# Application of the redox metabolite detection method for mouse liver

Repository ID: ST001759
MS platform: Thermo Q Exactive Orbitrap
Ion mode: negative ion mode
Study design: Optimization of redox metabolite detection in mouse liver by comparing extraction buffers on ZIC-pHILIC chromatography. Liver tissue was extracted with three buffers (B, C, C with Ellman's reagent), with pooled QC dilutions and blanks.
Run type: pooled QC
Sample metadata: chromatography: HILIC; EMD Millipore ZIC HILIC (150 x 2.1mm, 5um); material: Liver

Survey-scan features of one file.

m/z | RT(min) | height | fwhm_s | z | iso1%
182.989 | 5.74 | 4.5e4 | 35 | - | -
265.164 | 5.74 | 2.8e4 | 5 | - | -
207.012 | 5.77 | 3.0e4 | 30 | - | -
109.041 | 5.79 | 2.9e4 | 14 | - | -
116.035 | 5.82 | 8.6e4 | 26 | - | -
598.082 | 5.82 | 4.9e4 | 9 | - | -
144.976 | 5.82 | 3.4e4 | 57 | - | -
398.967 | 5.82 | 2.9e4 | 4 | - | -
123.056 | 5.84 | 3.0e4 | 21 | - | -
410.086 | 5.84 | 3.0e4 | 9 | - | -
267.088 | 5.84 | 2.9e4 | 6 | - | -
254.015 | 5.86 | 3.2e5 | 55 | 1 | 11
205.065 | 5.87 | 9.0e4 | 18 | - | -
119.035 | 5.87 | 8.5e4 | 13 | - | -
155.010 | 5.87 | 8.4e4 | 10 | - | -
424.579 | 5.87 | 8.2e4 | 13 | - | -
329.048 | 5.87 | 7.8e4 | 20 | - | -
147.066 | 5.87 | 5.4e4 | 13 | - | -
470.190 | 5.87 | 4.1e4 | 13 | - | -
395.020 | 5.87 | 3.5e4 | 17 | - | -
182.536 | 5.87 | 3.3e4 | 12 | - | -
388.101 | 5.87 | 2.8e4 | 7 | - | -
408.091 | 5.89 | 3.3e5 | 11 | 1 | 18
203.542 | 5.89 | 2.6e5 | 12 | 2 | 16
126.905 | 5.89 | 1.1e5 | 12 | - | -
150.017 | 5.89 | 5.2e4 | 10 | - | -
137.024 | 5.89 | 4.4e4 | 48 | - | -
183.103 | 5.89 | 3.5e4 | 60 | - | -
290.059 | 5.89 | 3.4e4 | 18 | - | -
179.056 | 5.89 | 3.3e4 | 6 | - | -
387.821 | 5.89 | 3.2e4 | 7 | - | -
151.077 | 5.89 | 2.9e4 | 16 | - | -
579.119 | 5.89 | 2.8e4 | 12 | - | -
535.154 | 5.92 | 8.9e4 | 14 | 1 | 24
415.009 | 5.92 | 7.7e4 | 5 | - | -
260.981 | 5.92 | 5.0e4 | 4 | - | -
231.990 | 5.92 | 4.4e4 | 3 | - | -
157.013 | 5.92 | 3.7e4 | 19 | - | -
305.030 | 5.92 | 3.6e4 | 15 | - | -
234.158 | 5.92 | 3.3e4 | 15 | - | -
139.999 | 5.92 | 3.3e4 | 9 | - | -
227.005 | 5.92 | 3.2e4 | 4 | - | -
213.143 | 5.92 | 2.8e4 | 21 | - | -
320.063 | 5.94 | 2.7e5 | 9 | 1 | 13
302.052 | 5.94 | 1.9e5 | 10 | - | -
204.088 | 5.94 | 1.6e5 | 16 | - | -
129.039 | 5.94 | 1.1e5 | 12 | - | -
557.138 | 5.94 | 7.7e4 | 15 | 1 | 32
139.051 | 5.94 | 6.3e4 | 15 | - | -
351.056 | 5.94 | 5.7e4 | 19 | - | -
221.182 | 5.94 | 3.6e4 | 7 | - | -
396.116 | 5.94 | 3.0e4 | 10 | - | -
142.999 | 5.97 | 3.9e5 | 9 | - | -
289.056 | 5.97 | 3.6e5 | 21 | - | -
268.070 | 5.97 | 7.8e4 | 14 | - | -
267.058 | 5.97 | 3.6e4 | 12 | - | -
173.082 | 5.97 | 3.5e4 | 24 | - | -
136.028 | 5.97 | 3.2e4 | 15 | - | -
384.153 | 5.99 | 3.4e4 | 12 | - | -
303.055 | 5.99 | 3.0e4 | 6 | - | -
283.069 | 6.01 | 6.9e4 | 15 | - | -
269.078 | 6.02 | 2.7e5 | 16 | 1 | 13
406.135 | 6.02 | 1.1e5 | 12 | - | -
201.113 | 6.02 | 4.8e4 | 28 | - | -
441.091 | 6.02 | 3.7e4 | 13 | - | -
114.020 | 6.02 | 3.6e4 | 57 | - | -
127.040 | 6.02 | 3.5e4 | 33 | - | -
133.014 | 6.02 | 2.9e4 | 31 | - | -
92.025 | 6.02 | 2.8e4 | 31 | - | -
463.072 | 6.02 | 2.8e4 | 16 | - | -
415.009 | 6.04 | 7.6e4 | 4 | - | -
348.088 | 6.04 | 3.3e4 | 18 | - | -
426.937 | 6.04 | 3.1e5 | 3 | 1 | 17
187.042 | 6.04 | 2.8e5 | 4 | - | -
260.993 | 6.04 | 2.5e5 | 3 | 1 | 9
350.976 | 6.04 | 2.1e5 | 3 | - | -
178.992 | 6.04 | 1.8e5 | 6 | - | -
275.979 | 6.04 | 1.2e5 | 3 | - | -
276.988 | 6.04 | 1.1e5 | 3 | - | -
273.976 | 6.04 | 1.0e5 | 3 | - | -
155.993 | 6.04 | 9.9e4 | 6 | - | -
148.994 | 6.04 | 9.9e4 | 4 | - | -
303.975 | 6.04 | 9.8e4 | 3 | - | -
275.013 | 6.04 | 8.1e4 | 3 | - | -
362.994 | 6.04 | 7.7e4 | 4 | - | -
321.985 | 6.04 | 6.3e4 | 4 | - | -
261.981 | 6.04 | 6.1e4 | 3 | - | -
495.120 | 6.04 | 5.7e4 | 24 | - | -
398.956 | 6.04 | 5.5e4 | 6 | - | -
193.008 | 6.04 | 5.3e4 | 6 | - | -
106.996 | 6.04 | 3.2e4 | 16 | - | -
232.974 | 6.04 | 3.1e4 | 4 | - | -
347.026 | 6.07 | 3.9e5 | 19 | - | -
178.072 | 6.07 | 3.1e5 | 18 | - | -
344.036 | 6.07 | 3.7e4 | 4 | - | -
340.071 | 6.07 | 3.4e4 | 12 | - | -
173.540 | 6.09 | 7.0e4 | 19 | - | -
429.152 | 6.09 | 4.0e4 | 19 | - | -
203.020 | 6.09 | 3.7e4 | 16 | - | -
485.203 | 6.09 | 3.3e4 | 16 | - | -
208.986 | 6.09 | 3.3e4 | 30 | - | -
93.019 | 6.09 | 3.2e4 | 16 | - | -
99.009 | 6.12 | 2.5e5 | 18 | - | -
348.030 | 6.12 | 6.1e4 | 13 | 1 | 17
194.082 | 6.12 | 5.1e4 | 209 | - | -
322.061 | 6.12 | 3.1e4 | 12 | - | -
179.076 | 6.12 | 2.9e4 | 13 | - | -
100.040 | 6.12 | 2.8e4 | 19 | - | -
111.009 | 6.14 | 3.5e5 | 25 | 1 | 7
379.100 | 6.14 | 2.3e5 | 12 | 1 | 18
361.089 | 6.14 | 1.1e5 | 13 | 1 | 20
124.988 | 6.14 | 9.1e4 | 19 | - | -
365.037 | 6.14 | 7.6e4 | 18 | - | -
102.020 | 6.14 | 7.5e4 | 34 | - | -
169.062 | 6.14 | 4.9e4 | 18 | - | -
163.025 | 6.14 | 4.6e4 | 43 | - | -
148.044 | 6.17 | 3.6e5 | 18 | 1 | 7
127.004 | 6.17 | 1.4e5 | 22 | - | -
225.065 | 6.17 | 8.5e4 | 15 | 1 | 17
144.030 | 6.17 | 7.0e4 | 19 | - | -
145.062 | 6.17 | 4.9e4 | 15 | - | -
126.020 | 6.17 | 4.0e4 | 18 | - | -
144.002 | 6.17 | 3.8e4 | 19 | - | -
257.240 | 6.17 | 3.6e4 | 3 | - | -
336.057 | 6.17 | 3.6e4 | 13 | - | -
125.072 | 6.17 | 3.3e4 | 13 | - | -
153.092 | 6.17 | 2.8e4 | 13 | - | -
190.036 | 6.19 | 2.5e5 | 45 | - | -
112.988 | 6.19 | 2.1e5 | 34 | - | -
175.025 | 6.19 | 8.8e4 | 27 | - | -
209.054 | 6.19 | 7.8e4 | 16 | - | -
154.058 | 6.19 | 6.6e4 | 19 | - | -
194.991 | 6.19 | 6.4e4 | 36 | - | -
361.042 | 6.19 | 6.1e4 | 15 | - | -
364.053 | 6.19 | 6.0e4 | 16 | - | -
202.109 | 6.19 | 4.3e4 | 27 | - | -
169.098 | 6.19 | 3.9e4 | 55 | - | -
127.051 | 6.19 | 3.5e4 | 12 | - | -
145.014 | 6.22 | 1.7e5 | 37 | - | -
186.017 | 6.22 | 1.2e5 | 18 | - | -
159.030 | 6.22 | 6.3e4 | 19 | - | -
173.057 | 6.22 | 4.5e4 | 29 | - | -
96.985 | 6.22 | 3.1e4 | 123 | - | -
130.051 | 6.22 | 3.0e4 | 23 | - | -
111.045 | 6.22 | 2.9e4 | 6 | - | -
379.053 | 6.24 | 1.8e5 | 15 | 1 | 16
169.014 | 6.24 | 2.1e5 | 18 | - | -
317.019 | 6.24 | 1.0e5 | 11 | - | -
199.098 | 6.24 | 3.6e4 | 63 | - | -
394.992 | 6.24 | 3.6e4 | 5 | - | -
307.989 | 6.26 | 8.2e4 | 3 | - | -
260.993 | 6.26 | 5.6e4 | 3 | - | -
308.981 | 6.26 | 4.5e4 | 3 | - | -
415.009 | 6.26 | 3.7e4 | 4 | - | -
457.175 | 6.26 | 3.2e4 | 12 | - | -
229.987 | 6.27 | 2.2e5 | 3 | - | -
350.976 | 6.27 | 1.5e5 | 3 | - | -
396.971 | 6.27 | 1.3e5 | 3 | - | -
119.035 | 6.27 | 1.3e5 | 23 | - | -
426.938 | 6.27 | 1.0e5 | 3 | - | -
383.047 | 6.27 | 8.9e4 | 42 | - | -
83.014 | 6.27 | 8.3e4 | 49 | - | -
228.994 | 6.27 | 8.0e4 | 37 | - | -
275.979 | 6.27 | 4.7e4 | 6 | - | -
273.977 | 6.27 | 4.4e4 | 5 | - | -
275.013 | 6.27 | 3.2e4 | 6 | - | -
141.019 | 6.27 | 2.9e4 | 33 | - | -
238.128 | 6.27 | 2.9e4 | 6 | - | -
228.013 | 6.27 | 2.8e4 | 7 | - | -
148.986 | 6.29 | 4.3e4 | 12 | - | -
142.015 | 6.29 | 2.8e4 | 18 | - | -
172.025 | 6.32 | 1.2e5 | 20 | - | -
338.073 | 6.32 | 6.8e4 | 15 | 1 | 17
305.212 | 6.32 | 3.5e4 | 54 | - | -
359.002 | 6.32 | 3.5e4 | 11 | - | -
143.035 | 6.32 | 2.8e4 | 20 | - | -
121.030 | 6.34 | 3.5e5 | 39 | - | -
189.041 | 6.34 | 3.3e5 | 17 | - | -
146.046 | 6.34 | 2.8e5 | 20 | - | -
149.010 | 6.34 | 4.0e4 | 74 | - | -
112.040 | 6.34 | 3.1e4 | 23 | - | -
131.071 | 6.34 | 2.9e4 | 108 | - | -
236.005 | 6.36 | 8.2e4 | 55 | - | -
101.024 | 6.37 | 2.0e5 | 93 | - | -
226.997 | 6.37 | 2.0e5 | 39 | - | -
157.051 | 6.39 | 3.0e4 | 37 | - | -
152.035 | 6.42 | 3.1e4 | 39 | - | -
163.113 | 6.42 | 2.9e4 | 54 | - | -
154.015 | 6.42 | 2.8e4 | 62 | - | -
199.134 | 6.42 | 2.8e4 | 9 | - | -
161.009 | 6.44 | 1.1e5 | 30 | - | -
154.051 | 6.44 | 3.5e4 | 23 | - | -
136.040 | 6.47 | 8.6e4 | 24 | - | -
297.883 | 6.47 | 6.9e4 | 82 | - | -
216.099 | 6.47 | 5.4e4 | 15 | - | -
394.993 | 6.47 | 3.0e4 | 3 | - | -
111.045 | 6.47 | 2.9e4 | 24 | - | -
456.940 | 6.49 | 3.0e4 | 5 | - | -
417.572 | 6.49 | 1.9e5 | 20 | 2 | 33
259.985 | 6.49 | 1.6e5 | 5 | - | -
